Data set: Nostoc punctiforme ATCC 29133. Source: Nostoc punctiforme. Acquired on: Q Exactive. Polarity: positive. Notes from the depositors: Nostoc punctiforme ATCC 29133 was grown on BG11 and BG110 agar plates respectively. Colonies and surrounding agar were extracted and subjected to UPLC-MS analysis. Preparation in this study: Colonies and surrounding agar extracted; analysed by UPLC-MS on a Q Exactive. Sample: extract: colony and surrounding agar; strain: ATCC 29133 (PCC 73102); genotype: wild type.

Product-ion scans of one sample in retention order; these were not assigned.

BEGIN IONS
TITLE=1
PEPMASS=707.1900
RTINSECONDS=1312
91.0580 27
223.0637 64
224.0644 28
225.0616 29
299.0611 47
300.0622 28
301.0591 39
355.0698 61
356.0705 53
357.0679 100
358.0680 28
359.0281 18
361.0258 24
431.0867 28
END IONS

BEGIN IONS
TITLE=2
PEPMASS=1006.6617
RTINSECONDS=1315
259.1694 35
321.1333 59
377.1959 63
415.1751 83
469.1857 39
471.2376 43
487.1966 94
525.2488 40
527.3009 38
543.2595 42
599.3215 44
635.2487 100
653.2596 40
691.3115 35
END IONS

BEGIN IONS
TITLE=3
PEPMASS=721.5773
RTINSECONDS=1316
184.0734 5
347.2919 5
357.0677 3
397.2745 100
398.2780 21
549.4915 4
579.5250 3
END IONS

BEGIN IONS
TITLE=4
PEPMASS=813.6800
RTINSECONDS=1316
73.0656 100
74.0689 18
145.1225 14
146.1259 6
END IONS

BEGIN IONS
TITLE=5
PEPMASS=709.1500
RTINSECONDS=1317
73.0291 10
91.0578 6
223.0636 11
225.0612 13
300.0632 6
301.0598 10
302.0612 5
355.0703 7
356.0702 9
357.0676 23
358.0677 12
359.0671 15
361.0284 5
709.1486 100
END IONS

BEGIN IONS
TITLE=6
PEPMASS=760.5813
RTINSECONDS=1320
89.0604 28
133.0861 25
177.1124 6
184.0735 100
185.0768 4
END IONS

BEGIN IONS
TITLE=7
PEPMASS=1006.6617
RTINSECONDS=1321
321.1336 54
377.1960 59
415.1754 83
469.1861 42
471.2378 43
487.1967 89
525.2491 36
527.3005 36
543.2600 47
581.3125 34
599.3215 44
635.2490 100
653.2596 37
691.3115 32
END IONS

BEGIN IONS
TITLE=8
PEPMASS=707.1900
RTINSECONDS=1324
91.0580 22
223.0639 37
224.0645 19
225.0616 19
285.0098 13
299.0609 25
300.0618 14
301.0584 22
355.0700 66
356.0705 57
357.0681 100
358.0682 32
361.0263 12
431.0872 13
END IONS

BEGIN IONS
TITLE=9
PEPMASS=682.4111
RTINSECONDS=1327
89.0604 8
133.0862 5
493.3887 4
496.2698 7
551.3288 3
552.3325 14
553.3372 5
597.4343 100
598.4377 38
608.3946 8
609.3989 3
664.6218 5
END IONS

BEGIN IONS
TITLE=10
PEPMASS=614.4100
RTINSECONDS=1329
89.0604 63
91.0581 74
133.0863 59
167.0554 47
177.1119 19
223.0637 35
299.0616 72
300.0621 17
344.9761 49
359.0284 45
415.0369 100
416.0385 44
418.9943 41
475.0040 32
END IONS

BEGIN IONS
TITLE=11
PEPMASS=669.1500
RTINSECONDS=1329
69.0455 15
91.0580 39
223.0638 17
225.0432 8
285.0097 27
299.0615 43
300.0612 7
303.0202 10
355.0698 100
356.0702 29
359.0288 11
373.0804 13
429.0884 6
613.4600 7
END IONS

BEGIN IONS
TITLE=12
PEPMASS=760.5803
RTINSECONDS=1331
89.0604 20
133.0862 15
177.1122 4
184.0736 100
185.0768 4
186.2217 5
END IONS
